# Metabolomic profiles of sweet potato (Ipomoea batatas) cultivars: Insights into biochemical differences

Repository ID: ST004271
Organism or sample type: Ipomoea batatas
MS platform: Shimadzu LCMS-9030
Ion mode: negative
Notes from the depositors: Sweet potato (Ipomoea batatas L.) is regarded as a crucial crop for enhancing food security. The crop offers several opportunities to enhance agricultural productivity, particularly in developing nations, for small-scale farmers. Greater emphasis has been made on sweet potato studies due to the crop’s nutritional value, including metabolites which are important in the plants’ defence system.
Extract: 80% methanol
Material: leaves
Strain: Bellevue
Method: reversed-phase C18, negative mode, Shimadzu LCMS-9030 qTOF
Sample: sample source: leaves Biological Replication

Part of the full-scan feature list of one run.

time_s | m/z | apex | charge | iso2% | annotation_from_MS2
226 | 979.2668 | 5.1e3 | - | - |
226 | 427.1830 | 4.1e3 | 1 | - |
227 | 515.0158 | 7.7e3 | 3 | - |
227 | 515.6512 | 4.0e3 | - | - |
228 | 516.2874 | 4.2e3 | - | - |
228 | 515.0067 | 5.5e3 | - | - |
230 | 353.0884 | 2.6e4 | 1 | 5 |
230 | 557.0618 | 1.1e4 | 1 | 13 | C22H21O15S-
230 | 613.0937 | 8.1e3 | - | - |
230 | 897.1214 | 3.0e4 | 1 | 21 |
231 | 627.0499 | 1.4e4 | 1 | 19 |
231 | 693.1475 | 1.2e4 | 1 | - | C34H29O16-
231 | 467.1605 | 4.5e3 | 1 | - |
231 | 380.9928 | 1.2e4 | 1 | 9 |
231 | 493.0997 | 8.1e3 | 1 | - |
231 | 477.1047 | 6.3e3 | 1 | - |
231 | 609.1467 | 1.5e4 | 1 | 10 |
232 | 463.0891 | 1.9e4 | 1 | 7 |
233 | 515.8120 | 5.2e3 | 2 | - |
233 | 515.3240 | 5.1e3 | - | - |
233 | 515.5983 | 4.6e3 | - | - |
233 | 515.1208 | 5.5e5 | 1 | 10 | C25H23O12-
233 | 515.7113 | 5.3e3 | 3 | - |
234 | 515.6277 | 5.4e3 | - | - |
234 | 989.2391 | 4.5e3 | - | - |
234 | 515.7629 | 4.3e3 | - | - |
234 | 515.3563 | 4.1e3 | 2 | - |
234 | 515.4144 | 4.8e3 | - | - |
234 | 505.0997 | 2.0e4 | 1 | - |
234 | 353.0113 | 8.9e3 | - | - |
235 | 607.1317 | 3.0e4 | 1 | - |
235 | 549.0896 | 7.3e3 | 1 | 24 | Quercetin 3-O-malonylglucoside, C24H22O15 [M-H]-
235 | 473.1099 | 6.6e3 | - | - |
235 | 921.2154 | 5.8e4 | 1 | 21 |
237 | 405.0868 | 9.9e4 | 1 | 8 | C16H21O10S-
237 | 371.1353 | 1.1e4 | - | - |
237 | 304.9797 | 8.6e3 | - | - | C10H9O7S2-
237 | 695.1626 | 6.4e3 | - | - | C34H31O16-
237 | 447.0940 | 8.7e3 | 1 | - |
237 | 691.1686 | 7.3e3 | 1 | - | C35H31O15-
237 | 593.1519 | 6.4e3 | 1 | - |
237 | 353.0076 | 4.8e3 | - | - |
237 | 721.1793 | 4.2e3 | 1 | - |
238 | 549.1990 | 4.6e3 | 1 | - |
238 | 462.1130 | 4.1e3 | - | - |
238 | 193.0507 | 2.0e5 | 1 | - |
238 | 505.2664 | 5.5e3 | 1 | - |
238 | 133.0292 | 4.5e3 | - | - |
239 | 461.1100 | 1.5e4 | - | - |
239 | 823.2150 | 6.4e3 | 1 | - |
239 | 161.0242 | 5.3e3 | - | - |
239 | 335.0347 | 4.8e3 | 1 | - |
239 | 195.0555 | 4.3e3 | - | - |
239 | 529.1362 | 2.3e4 | 1 | - |
239 | 499.1257 | 1.7e4 | 1 | 8 | C25H23O11-
239 | 263.0961 | 1.5e4 | 1 | - |
240 | 911.1375 | 1.8e4 | 1 | 20 |
240 | 489.1050 | 7.1e3 | 1 | - |
240 | 395.0085 | 4.2e4 | 1 | 10 | C16H11O10S-
240 | 591.1368 | 1.0e4 | 1 | - | C27H27O15-
240 | 513.1050 | 4.0e3 | - | - |
240 | 515.2782 | 5.8e3 | - | - |
240 | 677.1529 | 6.8e4 | 1 | 12 |
241 | 671.1206 | 6.4e3 | - | - |
241 | 483.1520 | 5.0e3 | 1 | - | C22H27O12-
242 | 519.2459 | 7.2e3 | - | - |
242 | 475.2559 | 6.4e3 | 1 | - |
242 | 519.1169 | 4.8e3 | - | - |
242 | 281.1397 | 4.2e3 | 1 | - |
242 | 521.2613 | 2.1e4 | 1 | 7 | C24H41O12-
243 | 287.1502 | 9.3e3 | - | - |
243 | 473.1462 | 1.2e4 | - | - | C24H25O10-
243 | 545.1710 | 5.4e3 | - | - |
243 | 623.2367 | 5.0e3 | - | - |
244 | 537.1026 | 4.4e3 | 1 | 24 |
244 | 707.1631 | 4.9e3 | 1 | - | C35H31O16-
244 | 561.1260 | 6.1e3 | - | - | C26H25O14-
244 | 571.0778 | 6.9e3 | - | - |
245 | 567.1190 | 4.8e3 | 1 | - |
245 | 479.2508 | 1.9e4 | 1 | 8 | C22H39O11-
245 | 433.2451 | 5.3e3 | 1 | - |
246 | 783.2196 | 1.3e4 | - | - |
246 | 495.1914 | 4.5e3 | 1 | - |
246 | 445.1513 | 1.2e4 | 1 | - |
246 | 579.2095 | 6.5e3 | - | - | C28H35O13-
246 | 413.1463 | 5.2e3 | 1 | - |
246 | 267.0910 | 4.6e4 | 1 | - |
246 | 784.2229 | 5.2e3 | 1 | - |
247 | 823.2710 | 5.4e3 | - | - |
247 | 515.2522 | 4.3e3 | - | - |
247 | 805.2404 | 1.2e4 | 1 | - |
247 | 799.2509 | 6.2e3 | 1 | 22 |
248 | 531.1520 | 7.8e4 | 1 | 8 | C26H27O12-
248 | 289.1118 | 4.1e4 | 1 | - |
248 | 497.2073 | 3.4e4 | 1 | 11 |
248 | 927.1682 | 2.3e4 | 1 | 23 |
248 | 911.1372 | 2.1e4 | 1 | 25 |
248 | 821.2717 | 1.1e4 | 1 | - |
248 | 487.1620 | 3.8e4 | 1 | 7 |
248 | 409.0242 | 3.2e4 | 1 | 9 | C17H13O10S-
248 | 316.0547 | 4.5e3 | - | - |
249 | 395.0085 | 2.2e5 | 1 | 8 | C16H11O10S-
249 | 813.0074 | 4.5e3 | 1 | 21 |
249 | 315.0514 | 2.3e4 | - | - |
249 | 497.1676 | 1.5e4 | 1 | - |
249 | 893.1845 | 4.2e3 | - | - |
250 | 453.1776 | 7.9e3 | 1 | - | C22H29O10-
250 | 681.2782 | 7.2e3 | 1 | - |
251 | 519.1160 | 5.1e3 | 1 | - | C24H23O13-
251 | 723.5045 | 5.3e4 | 1 | 12 |
251 | 603.2096 | 4.0e3 | - | - |
252 | 459.2245 | 5.1e3 | 1 | - |
252 | 677.4988 | 4.1e3 | 1 | 13 |
252 | 713.4757 | 1.3e4 | 1 | 47 |
252 | 509.1676 | 2.2e4 | 1 | 8 | C24H29O12-
252 | 465.1774 | 1.2e4 | 1 | - |
253 | 463.2556 | 2.3e4 | - | - |
253 | 647.2923 | 4.1e3 | - | - |
253 | 505.2664 | 9.5e4 | 1 | 6 |
253 | 649.3084 | 4.4e3 | - | - |
254 | 459.2608 | 9.6e3 | 1 | - |
254 | 464.2591 | 6.6e3 | - | - |
254 | 453.2261 | 4.7e3 | - | - |
254 | 311.1173 | 1.1e4 | - | - |
254 | 461.2400 | 1.2e4 | 1 | - |
254 | 445.2450 | 5.0e3 | 1 | - |
254 | 503.2508 | 3.5e4 | 1 | - |
254 | 663.2675 | 4.3e3 | - | - |
255 | 573.1627 | 2.3e4 | 1 | 8 | C28H29O13-
255 | 529.1729 | 6.9e3 | 1 | - | C27H29O11-
255 | 919.2000 | 4.6e3 | 1 | - |
255 | 570.2386 | 4.5e3 | - | - |
256 | 379.0136 | 2.9e4 | 1 | - | C16H11O9S-
256 | 913.2823 | 1.2e4 | 1 | 21 |
256 | 911.2676 | 6.7e3 | 1 | - |
256 | 925.1528 | 3.0e4 | - | - |
256 | 983.1953 | 2.1e4 | 1 | - |
256 | 271.0250 | 4.7e3 | - | - |
257 | 581.1925 | 9.3e3 | 1 | - |
257 | 926.1565 | 1.4e4 | 1 | 15 |
257 | 583.2077 | 2.1e4 | 1 | 13 |
257 | 314.0436 | 1.2e4 | - | - |
257 | 409.8229 | 4.3e3 | - | - |
257 | 328.9964 | 1.9e4 | - | - |
257 | 565.1972 | 7.8e3 | 1 | - |
257 | 409.2296 | 5.2e3 | - | - |
257 | 653.1198 | 5.0e3 | 1 | 18 |
257 | 409.3768 | 4.7e3 | - | - |
257 | 409.3242 | 4.6e3 | - | - |
258 | 298.9527 | 4.4e3 | - | - |
258 | 313.9669 | 2.1e4 | - | - |
258 | 409.7524 | 5.8e3 | 2 | - |
258 | 409.7780 | 5.6e3 | 2 | - |
258 | 409.8726 | 4.9e3 | 3 | - |
258 | 409.2852 | 7.8e3 | 3 | - |
258 | 299.0201 | 6.9e3 | - | - |
258 | 409.3496 | 6.1e3 | 3 | - |
258 | 409.0245 | 6.3e5 | 1 | 17 | C17H13O10S-
258 | 329.0672 | 2.3e4 | 1 | - |
258 | 595.0779 | 1.6e4 | 1 | 13 | C25H23O15S-
258 | 409.4766 | 8.2e3 | - | - |
258 | 843.0397 | 7.1e3 | - | - |
258 | 409.5504 | 6.7e3 | - | - |
258 | 409.4246 | 6.0e3 | - | - |
259 | 409.5967 | 6.8e3 | - | - |
259 | 409.5250 | 6.2e3 | - | - |
259 | 454.1741 | 5.6e3 | - | - |
259 | 409.7067 | 5.2e3 | - | - |
259 | 409.8500 | 4.7e3 | 3 | - |
259 | 409.5692 | 6.4e3 | - | - |
259 | 413.0265 | 4.6e3 | - | - |
259 | 409.8033 | 4.4e3 | 3 | - |
259 | 409.9211 | 4.3e3 | 3 | - |
259 | 841.0387 | 3.1e4 | 1 | - |
259 | 410.1608 | 4.9e3 | 2 | - |
259 | 989.2424 | 4.3e3 | - | - |
259 | 409.9949 | 4.3e3 | - | - |
259 | 410.3757 | 4.0e3 | 1 | - |
259 | 409.6377 | 6.3e3 | - | - |
259 | 453.1710 | 2.3e4 | - | - |
259 | 409.7298 | 5.3e3 | - | - |
259 | 950.6767 | 4.3e3 | 1 | - |
261 | 949.6733 | 7.1e3 | - | - |
261 | 477.0118 | 7.6e3 | 1 | - | C18H14NaO12S-
261 | 431.0063 | 6.4e3 | 1 | - |
262 | 577.2844 | 8.4e3 | 1 | - |
263 | 493.2298 | 1.2e4 | - | - | C22H37O12-
263 | 573.2584 | 7.4e3 | - | - |
264 | 663.3036 | 4.4e3 | 1 | - |
264 | 663.2679 | 7.6e3 | - | - |
264 | 414.1595 | 5.2e3 | - | - |
264 | 572.2547 | 2.3e4 | - | - |
264 | 503.2510 | 1.6e4 | 1 | - |
265 | 665.2831 | 4.6e4 | 1 | 11 | C33H45O14-
265 | 621.2934 | 1.5e4 | 1 | 11 | C32H45O12-
265 | 461.2401 | 9.6e3 | 1 | - |
266 | 516.1240 | 9.5e3 | 1 | - |
266 | 579.2829 | 9.4e3 | 1 | 12 |
266 | 353.0884 | 4.4e3 | - | - |
267 | 549.2355 | 6.8e3 | 1 | 12 |
